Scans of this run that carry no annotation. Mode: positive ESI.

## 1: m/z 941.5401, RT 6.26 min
m/z | abundance
85.0285 | 53
85.9619 | 51
167.1481 | 55
226.8525 | 54
365.6897 | 61
631.3276 | 161
645.3461 | 213
669.0574 | 67
678.6233 | 73
873.5542 | 999
879.0979 | 62

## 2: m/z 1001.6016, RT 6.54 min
m/z | abundance
85.0285 | 61
91.9071 | 60
125.9537 | 48
127.0387 | 65
141.0751 | 54
447.1109 | 144
474.3664 | 61
639.3421 | 60
745.3611 | 253
759.3787 | 112
830.4135 | 62
1001.6024 | 999

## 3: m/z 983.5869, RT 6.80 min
m/z | abundance
85.0285 | 67
132.1192 | 40
405.1366 | 61
502.7753 | 40
645.3489 | 245
673.3785 | 154
915.4211 | 60
915.6026 | 999

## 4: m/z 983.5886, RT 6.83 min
m/z | abundance
85.0286 | 37
645.3491 | 256
673.3774 | 131
915.6008 | 999

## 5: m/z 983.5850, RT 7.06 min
m/z | abundance
93.0557 | 36
122.1463 | 37
127.0390 | 56
164.8080 | 41
252.9355 | 41
403.0510 | 43
645.3438 | 212
673.3814 | 111
765.1603 | 44
915.6020 | 999

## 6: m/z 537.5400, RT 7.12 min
m/z | abundance
81.0702 | 14
85.1015 | 11
95.0856 | 16
123.1173 | 11
254.2465 | 15
281.2953 | 303
282.2793 | 999
299.3060 | 215
519.5230 | 10
537.5463 | 69

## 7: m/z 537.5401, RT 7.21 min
m/z | abundance
81.0702 | 24
95.0855 | 26
109.1012 | 18
281.2952 | 316
282.2794 | 999
299.3056 | 257
537.5372 | 61

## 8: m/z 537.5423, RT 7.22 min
m/z | abundance
81.0701 | 22
83.0857 | 18
95.0858 | 34
97.1016 | 10
109.1015 | 13
254.2480 | 15
281.2954 | 302
282.2793 | 999
299.3058 | 241
310.3108 | 14
537.5396 | 48

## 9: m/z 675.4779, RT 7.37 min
m/z | abundance
81.0702 | 11
90.9764 | 11
95.0854 | 12
111.1169 | 15
219.1946 | 14
299.2589 | 110
309.2402 | 123
350.8181 | 11
576.7565 | 12
590.0430 | 13
607.4914 | 999

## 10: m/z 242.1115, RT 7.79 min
m/z | abundance
82.0266 | 33
86.0969 | 42
101.0044 | 28
107.0490 | 36
115.9794 | 345
129.1026 | 44
131.9743 | 827
133.9898 | 92
136.0455 | 37
149.9851 | 336
159.9693 | 999
173.0013 | 42
177.9799 | 914
183.0743 | 133
191.7814 | 30
200.9948 | 162
231.8987 | 32
242.1113 | 363

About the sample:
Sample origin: Bacillus subtilis
Acquired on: Q Exactive
Data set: Bacillus-Fungus interaction IV
